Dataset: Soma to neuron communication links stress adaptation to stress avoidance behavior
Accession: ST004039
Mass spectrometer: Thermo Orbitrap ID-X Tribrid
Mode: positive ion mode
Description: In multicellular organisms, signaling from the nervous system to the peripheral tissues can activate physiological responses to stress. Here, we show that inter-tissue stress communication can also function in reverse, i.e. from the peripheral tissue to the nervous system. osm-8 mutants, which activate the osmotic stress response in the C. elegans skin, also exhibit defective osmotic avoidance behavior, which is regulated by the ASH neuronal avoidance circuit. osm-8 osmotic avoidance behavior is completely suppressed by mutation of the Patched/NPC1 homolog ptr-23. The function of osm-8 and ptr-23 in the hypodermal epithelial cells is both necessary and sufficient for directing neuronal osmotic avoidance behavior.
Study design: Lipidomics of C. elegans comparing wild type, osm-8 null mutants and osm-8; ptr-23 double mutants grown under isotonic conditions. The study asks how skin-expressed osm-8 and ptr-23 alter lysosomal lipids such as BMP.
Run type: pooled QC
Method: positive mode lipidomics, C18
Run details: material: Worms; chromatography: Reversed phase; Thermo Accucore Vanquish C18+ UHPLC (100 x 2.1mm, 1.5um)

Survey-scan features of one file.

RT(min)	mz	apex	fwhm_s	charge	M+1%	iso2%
0.65	344.2277	1.6e6	8	-	-	-
0.65	388.2539	1.5e6	8	1	14	-
0.65	432.2801	1.2e6	8	-	-	-
0.65	308.1338	1.2e6	5	-	-	-
0.65	476.3062	1.1e6	6	-	-	-
0.65	291.1073	1.0e6	5	-	-	-
0.65	300.2015	9.7e5	6	-	-	-
0.65	574.2855	7.4e5	5	-	-	-
0.65	520.3325	6.9e5	6	-	-	-
0.65	327.2012	6.9e5	6	-	-	-
0.65	284.1605	6.9e5	5	-	-	-
0.65	564.3587	5.2e5	6	1	29	-
0.65	818.3587	4.1e5	8	-	-	-
0.65	257.1971	3.1e5	6	-	-	-
0.65	490.2642	2.7e5	9	-	-	-
0.65	289.0917	2.6e5	8	-	-	-
0.65	323.1841	2.2e5	11	-	-	-
0.65	377.1454	2.1e5	8	-	-	-
0.65	269.1374	1.9e5	18	-	-	-
0.65	265.1435	1.8e5	6	-	-	-
0.65	267.1953	1.8e5	6	-	-	-
0.65	362.1807	1.6e5	6	-	-	-
0.65	520.2750	1.6e5	6	-	-	-
0.65	367.2476	1.5e5	6	-	-	-
0.67	302.1960	1.2e6	8	1	11	-
0.67	416.2273	1.2e6	6	1	29	-
0.67	846.4417	1.2e6	5	-	-	-
0.67	461.2576	5.0e5	18	-	-	-
0.67	446.2381	3.5e5	8	-	-	-
0.67	504.2800	2.7e5	17	-	-	-
0.67	371.2273	2.4e5	6	-	-	-
0.67	370.2587	1.7e5	8	-	-	-
0.67	516.3527	1.5e5	6	-	-	-
0.70	616.3841	1.2e6	5	1	30	-
0.70	255.2429	7.4e5	6	-	-	-
0.70	541.3270	7.3e5	6	1	40	-
0.70	477.3091	6.2e5	5	-	-	-
0.70	282.2273	5.8e5	6	-	-	-
0.70	356.2695	5.5e5	8	-	-	-
0.70	349.1349	5.3e5	5	-	-	-
